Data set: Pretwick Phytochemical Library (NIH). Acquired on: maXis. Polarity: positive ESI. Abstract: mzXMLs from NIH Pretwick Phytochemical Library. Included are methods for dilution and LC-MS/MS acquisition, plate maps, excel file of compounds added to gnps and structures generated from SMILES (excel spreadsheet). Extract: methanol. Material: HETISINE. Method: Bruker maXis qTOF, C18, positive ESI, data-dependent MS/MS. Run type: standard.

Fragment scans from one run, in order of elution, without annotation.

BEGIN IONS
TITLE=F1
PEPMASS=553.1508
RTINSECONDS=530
550.626 100
551.625 94
497.280 58
551.351 52
499.288 50
498.277 41
125.884 27
121.089 27
295.161 26
441.218 26
467.195 26
265.173 25
509.392 25
226.945 25
END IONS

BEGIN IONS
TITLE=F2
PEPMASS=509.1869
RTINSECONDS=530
507.326 100
506.341 60
172.116 33
208.113 30
178.905 28
265.961 27
216.816 27
331.120 27
155.069 25
313.196 25
393.312 25
136.005 24
158.965 24
357.141 24
END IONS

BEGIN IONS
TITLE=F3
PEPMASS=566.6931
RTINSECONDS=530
226.950 100
158.962 60
563.381 49
564.377 35
351.297 29
470.949 27
296.904 24
153.050 24
565.134 24
311.292 23
469.301 23
184.904 22
181.060 22
483.283 22
END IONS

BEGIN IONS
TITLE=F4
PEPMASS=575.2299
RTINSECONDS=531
463.299 100
464.305 35
351.175 18
239.059 10
352.173 9
474.390 8
467.428 8
252.861 7
468.965 7
371.090 7
197.885 7
573.448 7
371.150 7
271.154 6
END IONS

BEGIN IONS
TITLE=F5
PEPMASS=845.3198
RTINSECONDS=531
279.085 100
843.604 79
235.097 61
297.092 50
233.071 49
189.087 49
842.643 47
261.077 47
673.461 47
280.085 46
207.098 43
226.950 38
205.087 37
842.593 36
END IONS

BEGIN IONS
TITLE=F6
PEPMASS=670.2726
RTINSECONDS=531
446.255 100
558.376 78
311.297 57
226.954 39
560.385 38
334.127 34
271.249 33
448.260 31
283.262 30
559.374 29
559.406 29
316.112 28
241.061 27
640.316 26
END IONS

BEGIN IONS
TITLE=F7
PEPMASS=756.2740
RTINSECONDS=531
158.966 100
228.135 98
265.958 87
473.280 87
696.511 83
256.138 76
246.149 73
644.417 67
711.383 64
753.966 63
110.041 60
511.839 60
267.174 57
218.916 53
END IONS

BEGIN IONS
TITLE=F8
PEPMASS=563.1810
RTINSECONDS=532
561.396 100
158.965 51
270.889 30
561.339 30
418.373 28
498.451 28
385.161 26
182.106 23
532.413 23
389.254 22
491.089 22
554.276 21
226.946 21
298.350 21
END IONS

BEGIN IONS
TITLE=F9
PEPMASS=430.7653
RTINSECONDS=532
311.292 100
158.963 63
226.945 53
116.053 45
189.017 42
200.157 37
348.175 35
173.996 35
312.300 35
107.972 34
160.998 34
310.742 30
295.093 27
416.226 26
END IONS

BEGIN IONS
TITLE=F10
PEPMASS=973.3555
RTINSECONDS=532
970.649 100
226.951 50
689.425 47
971.679 47
430.909 46
333.098 38
798.504 37
287.078 35
351.108 35
913.688 33
914.674 32
260.106 31
863.936 30
240.098 28
END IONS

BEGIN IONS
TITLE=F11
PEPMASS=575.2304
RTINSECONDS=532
463.300 100
464.305 58
351.178 31
573.408 12
333.162 8
461.793 8
298.357 7
465.310 7
129.987 7
419.970 7
182.047 7
339.278 7
450.792 7
183.994 6
END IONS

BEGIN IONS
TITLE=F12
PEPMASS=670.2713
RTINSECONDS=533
558.376 100
283.260 63
446.245 61
311.289 59
312.285 48
334.127 47
559.376 47
447.260 45
668.603 38
135.006 33
335.123 32
399.184 29
243.953 27
226.951 26
END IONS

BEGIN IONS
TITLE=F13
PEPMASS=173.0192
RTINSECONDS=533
159.092 100
160.099 78
171.091 50
115.055 48
157.094 48
158.097 48
149.109 43
106.067 42
156.086 37
147.087 34
131.049 25
160.068 15
END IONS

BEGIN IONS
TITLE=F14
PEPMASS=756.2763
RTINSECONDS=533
226.952 100
557.354 80
454.260 73
320.151 66
696.512 64
712.212 64
218.104 61
204.152 59
711.372 58
275.144 56
360.095 55
584.396 55
697.538 55
508.997 53
END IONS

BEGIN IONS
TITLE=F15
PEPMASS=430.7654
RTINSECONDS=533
312.299 100
311.298 73
311.359 49
130.858 47
162.088 43
261.121 39
364.418 38
229.103 36
372.974 36
428.284 36
111.083 34
226.957 34
310.139 34
258.132 32
END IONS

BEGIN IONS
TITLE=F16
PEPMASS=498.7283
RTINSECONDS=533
158.962 100
172.137 86
452.691 80
428.303 79
329.268 76
226.946 73
159.972 70
117.947 68
252.874 68
217.179 67
277.944 62
403.266 61
428.258 53
132.984 50
END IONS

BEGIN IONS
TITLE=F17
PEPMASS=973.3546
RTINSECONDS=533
970.650 100
971.660 94
970.729 64
914.657 56
738.519 51
226.951 50
351.098 50
328.192 49
362.922 46
333.102 45
418.182 44
913.661 40
98.018 40
430.922 39
END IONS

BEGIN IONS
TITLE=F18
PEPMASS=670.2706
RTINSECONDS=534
558.379 100
283.264 51
447.249 46
446.251 44
311.292 44
334.123 43
158.964 30
447.282 27
316.125 26
559.376 24
113.965 18
139.004 18
249.128 18
265.962 18
END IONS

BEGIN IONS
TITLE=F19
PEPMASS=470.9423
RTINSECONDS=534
172.117 100
116.055 77
173.119 33
128.142 19
129.984 17
468.315 15
284.023 15
172.069 15
469.386 15
130.017 14
184.978 14
427.213 14
467.221 13
120.062 12
END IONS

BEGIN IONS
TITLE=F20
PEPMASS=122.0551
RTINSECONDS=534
107.075 100
106.065 99
END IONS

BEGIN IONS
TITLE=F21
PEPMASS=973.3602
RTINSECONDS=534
226.950 100
971.643 69
362.934 50
970.669 50
333.092 46
913.665 45
372.179 43
259.098 38
123.044 32
351.109 31
802.590 31
971.781 31
153.066 31
282.101 30
END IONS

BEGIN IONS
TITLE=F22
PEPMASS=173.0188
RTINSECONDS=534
159.089 100
157.086 98
156.083 61
112.120 57
159.103 55
158.090 52
134.134 48
132.074 46
145.084 41
128.059 33
160.101 16
END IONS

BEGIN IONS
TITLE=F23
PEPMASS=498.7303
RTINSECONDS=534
226.956 100
151.180 91
250.875 69
189.047 68
178.100 65
184.888 65
284.167 61
359.236 61
108.085 60
116.057 59
227.955 59
243.127 59
168.168 57
483.450 56
END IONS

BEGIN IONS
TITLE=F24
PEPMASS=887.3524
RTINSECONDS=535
775.531 100
884.620 84
885.649 75
589.349 63
310.151 59
575.415 59
504.272 53
820.579 53
217.106 52
578.844 51
172.116 50
243.942 50
328.154 50
158.957 48
END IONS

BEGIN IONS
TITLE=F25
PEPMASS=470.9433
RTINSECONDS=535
172.115 100
116.057 26
441.754 14
427.415 13
174.112 13
355.140 12
254.866 12
286.040 12
129.990 12
469.298 11
135.003 11
236.033 11
130.067 10
158.965 10
END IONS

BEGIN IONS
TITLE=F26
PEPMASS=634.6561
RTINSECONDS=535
158.966 100
226.950 60
631.443 43
631.499 28
632.588 27
632.520 26
631.563 22
201.076 22
284.271 22
561.493 20
174.938 19
598.400 19
232.199 17
403.279 17
END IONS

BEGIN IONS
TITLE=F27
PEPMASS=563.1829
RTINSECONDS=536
158.966 100
226.953 100
561.394 65
356.033 54
98.082 49
474.040 47
250.815 42
281.298 42
294.988 42
560.380 39
109.106 35
173.068 35
147.128 34
254.240 33
END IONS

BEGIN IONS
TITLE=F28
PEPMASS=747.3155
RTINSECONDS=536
709.377 100
745.546 26
521.312 24
365.723 23
608.432 23
158.967 21
488.192 21
710.398 21
311.294 19
694.350 19
135.000 19
226.949 19
321.868 18
200.952 18
END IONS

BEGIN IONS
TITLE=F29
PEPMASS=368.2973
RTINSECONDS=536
326.138 100
343.169 100
324.326 96
239.177 94
258.988 90
355.136 90
146.109 85
280.182 83
126.065 81
142.157 79
121.962 71
328.193 58
365.441 48
312.795 40
END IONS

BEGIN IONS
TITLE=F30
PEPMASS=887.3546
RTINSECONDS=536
158.965 100
885.645 89
226.955 78
776.533 68
775.540 64
775.524 58
713.496 44
243.946 42
374.155 41
663.408 41
884.643 39
227.093 38
551.273 35
648.350 35
END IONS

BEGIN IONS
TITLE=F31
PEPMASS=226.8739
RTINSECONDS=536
198.114 100
185.116 59
120.121 58
107.058 56
143.079 54
117.048 52
172.117 51
225.137 46
184.118 44
142.050 43
224.136 43
130.067 42
208.760 41
169.088 38
END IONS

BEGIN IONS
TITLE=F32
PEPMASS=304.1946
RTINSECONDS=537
212.240 100
208.159 19
259.121 17
276.156 17
220.099 16
213.244 15
147.083 14
148.122 13
289.154 13
136.110 10
213.977 9
213.122 5
END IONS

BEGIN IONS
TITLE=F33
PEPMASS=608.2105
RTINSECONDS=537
335.073 100
226.950 87
333.069 76
566.268 71
605.432 64
606.388 61
360.146 53
482.654 53
604.535 53
523.241 50
586.738 50
346.202 49
605.323 48
466.212 44
END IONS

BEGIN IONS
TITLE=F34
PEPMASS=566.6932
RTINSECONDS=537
226.952 100
564.378 80
563.375 75
109.845 30
249.015 27
283.274 23
293.094 22
182.171 20
122.101 20
158.966 20
357.898 19
549.322 19
564.418 19
564.615 19
END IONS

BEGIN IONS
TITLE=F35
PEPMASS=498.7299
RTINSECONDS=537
158.965 100
496.836 31
106.934 24
226.951 23
212.147 21
116.998 20
230.848 20
436.249 20
426.235 20
206.892 18
289.178 18
488.241 18
217.990 17
121.140 17
END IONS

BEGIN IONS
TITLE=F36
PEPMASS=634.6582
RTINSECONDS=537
226.950 100
158.966 55
199.103 43
631.430 40
286.909 36
367.060 32
294.933 30
632.365 30
184.181 30
283.257 30
284.281 30
631.980 30
632.444 30
557.497 28
END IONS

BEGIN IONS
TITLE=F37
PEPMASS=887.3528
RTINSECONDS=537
226.953 100
776.516 97
885.630 83
884.620 78
775.531 77
663.404 61
304.307 57
169.161 53
158.966 50
663.445 49
276.937 48
300.127 47
531.329 47
174.073 44
END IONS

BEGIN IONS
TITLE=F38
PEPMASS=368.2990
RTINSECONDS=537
282.285 100
366.725 100
249.129 94
310.301 89
319.957 89
324.329 89
365.910 89
366.256 86
151.107 78
338.290 69
349.164 44
271.897 14
347.915 14
348.192 14
END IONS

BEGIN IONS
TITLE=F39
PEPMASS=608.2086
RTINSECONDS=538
565.270 100
335.081 82
265.968 74
335.057 54
564.280 53
301.028 46
158.964 42
283.264 42
129.990 41
564.269 40
589.745 36
411.288 35
549.218 34
435.862 34
END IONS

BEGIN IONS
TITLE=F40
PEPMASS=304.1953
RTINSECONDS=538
212.235 100
125.072 31
249.078 29
289.179 29
211.067 28
151.146 24
124.157 22
213.241 22
271.108 22
178.113 21
187.144 14
260.122 13
222.245 6
172.912 3
END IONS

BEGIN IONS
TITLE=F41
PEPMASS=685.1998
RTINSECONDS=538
683.454 100
129.994 81
298.282 77
620.890 75
147.063 66
297.268 62
225.044 58
599.466 58
177.055 57
683.411 57
244.127 56
221.086 53
683.549 53
207.035 52
END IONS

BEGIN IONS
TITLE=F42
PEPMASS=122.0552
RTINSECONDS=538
107.073 100
106.064 70
97.936 18
105.959 15
END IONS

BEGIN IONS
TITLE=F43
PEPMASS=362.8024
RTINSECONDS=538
158.964 100
226.953 72
186.133 35
268.289 35
325.193 31
361.264 27
184.886 26
159.975 23
360.357 12
END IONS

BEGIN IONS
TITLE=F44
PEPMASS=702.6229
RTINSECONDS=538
226.952 100
158.966 37
585.986 19
226.894 17
184.080 17
359.224 17
228.955 17
294.938 17
635.365 16
168.039 16
197.981 16
362.929 16
530.367 16
181.055 16
END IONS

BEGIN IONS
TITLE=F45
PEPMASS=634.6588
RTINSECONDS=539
226.949 100
158.965 54
631.441 29
523.937 27
306.115 24
187.779 22
537.246 22
599.865 22
513.399 22
149.020 21
283.261 20
564.373 20
474.325 19
594.481 19
END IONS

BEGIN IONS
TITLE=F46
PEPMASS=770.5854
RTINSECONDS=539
226.951 100
158.964 33
108.084 21
426.255 18
437.880 18
520.031 18
477.331 17
362.922 17
435.289 17
547.424 16
211.200 16
335.232 16
200.952 15
270.935 15
END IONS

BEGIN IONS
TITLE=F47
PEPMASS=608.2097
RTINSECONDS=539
605.428 100
335.064 93
129.990 63
107.969 61
564.261 53
606.418 45
168.922 40
494.283 39
159.967 36
606.342 36
421.979 35
565.273 35
521.211 34
591.635 34
END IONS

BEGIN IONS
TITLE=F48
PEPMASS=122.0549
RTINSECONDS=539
107.072 100
106.065 67
120.081 26
108.071 22
END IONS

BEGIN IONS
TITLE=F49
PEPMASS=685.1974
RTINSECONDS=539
341.026 100
482.120 73
681.466 71
359.030 70
159.970 57
496.263 54
416.259 52
617.413 52
552.025 51
226.952 50
317.128 50
491.936 50
129.987 49
239.088 49
END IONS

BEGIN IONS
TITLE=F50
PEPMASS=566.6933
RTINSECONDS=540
563.370 100
158.963 86
226.953 86
564.373 65
546.516 33
119.961 31
226.990 31
301.024 31
365.715 31
122.094 30
176.989 30
164.926 29
216.918 29
298.347 29
END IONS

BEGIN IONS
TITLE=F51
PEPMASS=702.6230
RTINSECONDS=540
226.952 100
158.964 49
670.462 18
362.924 17
109.102 17
421.260 15
700.959 15
122.092 15
265.957 15
699.486 15
371.189 14
185.883 14
292.953 14
371.151 14
END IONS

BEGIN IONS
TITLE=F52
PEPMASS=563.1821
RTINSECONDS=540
561.398 100
226.953 51
158.964 51
391.251 31
312.333 24
386.193 24
245.151 23
188.046 23
282.281 23
286.941 23
260.206 22
560.489 22
123.944 21
225.111 21
END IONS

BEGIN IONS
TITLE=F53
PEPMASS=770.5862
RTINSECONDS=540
226.951 100
158.968 33
294.944 20
265.954 18
362.922 18
108.085 18
173.160 17
178.999 17
430.921 17
323.970 16
135.002 16
262.964 16
129.996 14
322.875 14
END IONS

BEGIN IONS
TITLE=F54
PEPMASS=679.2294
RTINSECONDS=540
677.454 100
676.464 87
677.410 68
239.106 64
283.282 60
439.197 59
371.159 58
629.414 56
642.408 54
515.005 51
172.124 51
311.132 48
246.153 45
379.281 45
END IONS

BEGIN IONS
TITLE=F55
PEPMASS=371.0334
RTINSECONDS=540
368.422 100
369.426 71
328.225 50
369.239 47
326.331 43
368.911 43
283.265 40
369.313 39
108.079 38
324.328 37
368.220 33
255.228 32
268.998 32
185.100 31
END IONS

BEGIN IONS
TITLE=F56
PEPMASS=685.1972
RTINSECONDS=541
342.009 100
147.061 74
119.082 58
268.014 56
269.998 55
329.239 54
241.173 48
403.250 48
683.637 48
490.882 47
648.841 46
649.448 46
656.289 46
683.568 46
END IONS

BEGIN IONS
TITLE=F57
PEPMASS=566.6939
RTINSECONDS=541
158.963 100
226.950 77
563.381 55
564.832 24
124.030 19
145.967 19
397.190 18
159.966 17
563.326 17
160.961 17
360.126 17
298.288 16
378.236 16
563.859 16
END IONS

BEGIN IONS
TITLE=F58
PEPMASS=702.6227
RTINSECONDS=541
226.950 100
158.966 66
669.990 18
362.922 18
670.865 17
669.441 16
136.010 14
258.133 14
238.952 13
241.869 12
430.909 12
664.956 12
438.288 12
551.347 12
END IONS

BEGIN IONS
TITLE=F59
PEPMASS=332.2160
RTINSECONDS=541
240.267 100
285.978 32
330.208 31
216.078 29
166.032 27
129.987 24
241.265 23
301.179 23
304.098 23
274.092 20
289.168 20
END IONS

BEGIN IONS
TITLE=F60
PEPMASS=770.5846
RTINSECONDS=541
226.950 100
158.963 49
108.080 28
362.927 27
430.907 22
768.987 17
173.081 17
201.132 16
504.245 16
613.409 16
725.495 16
164.981 15
420.309 15
421.241 15
END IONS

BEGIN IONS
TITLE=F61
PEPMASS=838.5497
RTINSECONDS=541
226.952 100
158.963 51
430.913 49
362.922 34
227.962 19
159.962 14
187.074 14
525.296 13
547.042 13
504.240 13
175.037 12
431.923 12
131.837 12
279.097 12
END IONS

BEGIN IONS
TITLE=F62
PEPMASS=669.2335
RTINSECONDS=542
283.262 100
311.294 93
284.264 84
667.557 50
158.966 38
661.976 35
312.295 32
553.349 31
667.350 31
654.175 29
558.383 28
651.683 27
666.458 26
122.092 25
END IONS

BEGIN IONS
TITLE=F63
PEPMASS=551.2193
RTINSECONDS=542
298.343 100
155.069 42
156.082 35
465.240 35
501.166 33
221.056 32
329.232 32
511.389 32
264.989 30
283.262 30
199.060 29
490.776 29
194.052 28
382.720 28
END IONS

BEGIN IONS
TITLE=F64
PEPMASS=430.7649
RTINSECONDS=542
158.964 100
311.296 44
126.033 39
357.216 27
114.099 26
299.255 26
297.169 26
137.005 24
309.269 24
417.205 24
371.170 23
429.251 23
237.137 21
428.431 21
END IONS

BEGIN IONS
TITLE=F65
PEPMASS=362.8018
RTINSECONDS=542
158.966 100
230.975 48
361.230 45
123.886 38
241.185 37
226.942 36
139.112 35
192.171 35
308.130 32
305.154 24
END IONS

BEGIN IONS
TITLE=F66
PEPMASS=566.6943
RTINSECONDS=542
226.950 100
158.966 56
159.075 16
176.068 16
563.373 15
535.310 15
237.101 14
156.077 12
563.415 12
122.094 12
564.637 12
227.962 11
297.285 10
551.449 10
END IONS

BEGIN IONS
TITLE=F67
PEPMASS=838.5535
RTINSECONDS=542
226.951 100
158.963 34
362.927 30
430.916 19
159.987 13
475.192 13
353.270 11
295.928 11
300.972 11
242.001 11
628.910 11
493.124 10
633.124 10
415.025 10
END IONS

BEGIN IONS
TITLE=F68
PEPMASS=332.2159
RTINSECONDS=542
240.267 100
114.122 49
158.097 46
175.135 46
265.180 43
318.196 41
189.066 39
274.087 39
275.098 39
330.208 37
300.154 34
243.145 33
192.146 32
156.846 30
END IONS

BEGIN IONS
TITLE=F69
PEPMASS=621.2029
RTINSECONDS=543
335.069 100
333.066 62
521.219 55
619.426 54
318.064 54
315.053 42
523.245 40
139.114 37
336.064 36
244.031 34
524.242 32
123.125 31
523.216 31
231.129 31
END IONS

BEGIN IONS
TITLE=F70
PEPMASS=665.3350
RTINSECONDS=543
311.291 100
663.436 89
158.965 65
283.263 48
132.938 47
599.377 42
117.050 39
107.963 39
172.116 39
312.295 39
153.001 35
302.978 35
662.500 35
447.338 34
END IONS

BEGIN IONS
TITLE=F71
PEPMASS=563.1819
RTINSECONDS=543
226.952 100
158.962 95
561.393 84
282.273 54
149.813 51
184.894 40
445.836 39
279.110 36
543.380 36
189.011 35
357.160 35
227.020 34
333.082 33
465.188 33
END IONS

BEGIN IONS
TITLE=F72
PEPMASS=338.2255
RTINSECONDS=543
156.184 100
184.886 85
279.140 85
130.114 71
240.280 65
265.131 63
235.268 61
156.136 55
293.161 50
315.062 45
305.154 34
204.836 8
END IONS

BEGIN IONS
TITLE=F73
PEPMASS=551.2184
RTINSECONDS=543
298.338 100
180.988 57
481.255 51
463.109 48
409.376 47
370.220 46
176.055 43
482.242 43
237.091 42
174.030 41
299.336 41
226.951 40
516.822 40
547.675 40
END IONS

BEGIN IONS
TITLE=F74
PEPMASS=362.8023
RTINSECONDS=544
158.964 100
269.305 56
226.953 49
185.124 37
360.375 36
360.103 32
268.300 30
321.200 29
119.074 27
361.211 27
335.156 23
268.901 15
269.185 11
END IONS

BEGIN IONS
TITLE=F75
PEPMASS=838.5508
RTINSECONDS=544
226.951 100
430.910 33
158.964 27
362.922 25
227.955 13
294.942 12
230.068 11
164.204 10
160.971 9
296.898 9
431.924 9
298.917 8
325.067 8
414.904 8
END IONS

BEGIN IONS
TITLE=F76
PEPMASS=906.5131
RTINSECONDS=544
226.951 100
158.963 79
362.928 36
430.912 22
222.078 13
725.891 13
228.960 12
243.947 12
312.295 11
243.096 11
119.111 11
175.085 11
290.150 11
294.941 11
END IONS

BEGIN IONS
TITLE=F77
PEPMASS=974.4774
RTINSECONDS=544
226.951 100
430.920 46
362.923 43
498.898 32
305.103 25
158.966 22
135.000 15
227.975 15
656.488 15
95.027 14
330.248 14
381.794 14
287.170 14
319.262 14
END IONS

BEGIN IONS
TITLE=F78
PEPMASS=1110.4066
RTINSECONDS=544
226.951 100
430.914 66
498.900 50
362.927 49
566.889 49
227.948 44
158.966 42
634.890 28
216.927 26
265.963 26
294.932 25
428.893 23
616.395 22
363.936 22
END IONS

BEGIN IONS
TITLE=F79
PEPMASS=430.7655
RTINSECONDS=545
311.293 100
158.965 68
251.038 27
309.270 25
263.891 23
226.950 23
315.154 18
139.110 18
212.129 18
312.296 18
428.386 18
192.003 17
217.100 16
146.027 16
END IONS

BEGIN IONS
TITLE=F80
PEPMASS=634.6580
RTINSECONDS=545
226.951 100
158.963 48
605.351 12
563.375 10
141.834 9
515.086 9
602.539 9
179.004 9
362.933 9
577.378 9
142.116 9
255.223 9
632.455 9
228.949 8
END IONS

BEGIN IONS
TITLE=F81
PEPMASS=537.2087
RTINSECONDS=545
135.004 100
493.765 76
158.964 71
129.990 69
200.957 69
535.443 69
197.978 66
265.945 65
369.209 65
310.840 61
267.102 60
366.050 60
144.083 56
534.348 55
END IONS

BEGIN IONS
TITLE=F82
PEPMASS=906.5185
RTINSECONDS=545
226.951 100
158.965 33
430.915 26
362.923 22
294.937 16
242.925 11
190.912 7
153.953 7
395.213 7
502.905 7
162.129 6
394.110 6
338.282 6
349.130 6
END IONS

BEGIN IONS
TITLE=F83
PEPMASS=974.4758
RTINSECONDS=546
226.951 100
430.915 33
158.964 25
362.924 22
294.941 20
566.890 19
465.246 14
523.919 14
498.900 13
172.114 13
323.114 12
364.927 12
159.970 11
296.870 11
END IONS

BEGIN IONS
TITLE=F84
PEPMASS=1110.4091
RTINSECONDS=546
226.954 100
430.910 88
362.921 69
702.874 28
634.871 27
704.072 26
430.865 25
158.987 24
454.909 24
237.956 23
242.928 22
270.977 22
339.036 22
358.816 21
END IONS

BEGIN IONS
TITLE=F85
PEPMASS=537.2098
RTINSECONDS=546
129.989 100
107.965 58
217.117 54
369.215 53
162.943 52
268.845 49
337.290 49
220.793 45
158.966 44
535.355 44
299.052 41
317.802 41
197.973 40
200.949 40
END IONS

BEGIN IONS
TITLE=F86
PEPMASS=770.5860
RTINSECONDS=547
226.950 100
362.922 36
158.967 12
430.918 12
256.230 9
498.953 9
299.027 8
329.246 8
545.423 8
255.158 8
767.646 8
754.304 7
208.941 7
286.907 7
END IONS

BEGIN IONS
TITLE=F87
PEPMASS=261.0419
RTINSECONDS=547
234.122 100
259.112 94
106.049 78
219.078 76
248.127 69
245.111 65
160.080 54
191.947 48
218.092 46
150.003 41
168.037 9
END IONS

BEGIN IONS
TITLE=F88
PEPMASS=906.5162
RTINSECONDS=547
226.951 100
362.925 31
158.961 29
430.917 21
294.941 13
566.900 9
311.929 9
538.388 9
129.992 8
227.954 8
365.931 7
226.846 7
330.124 7
362.157 7
END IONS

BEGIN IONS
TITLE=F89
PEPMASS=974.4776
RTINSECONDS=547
226.950 100
158.965 13
430.917 12
431.925 11
498.894 11
449.086 8
566.905 8
436.892 8
687.388 8
417.905 8
971.730 8
499.892 8
445.277 7
364.930 7
END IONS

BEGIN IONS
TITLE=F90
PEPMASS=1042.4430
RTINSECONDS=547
226.952 100
430.914 32
362.927 32
566.893 22
174.932 18
498.897 18
366.918 17
294.934 16
581.104 15
158.965 15
431.909 14
462.963 14
388.855 14
328.910 14
END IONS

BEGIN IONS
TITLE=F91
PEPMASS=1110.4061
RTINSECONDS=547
226.950 100
430.911 29
362.926 24
294.936 18
634.876 18
158.967 17
702.857 13
770.850 12
352.903 11
226.900 11
156.126 10
456.880 10
363.138 10
436.905 9
END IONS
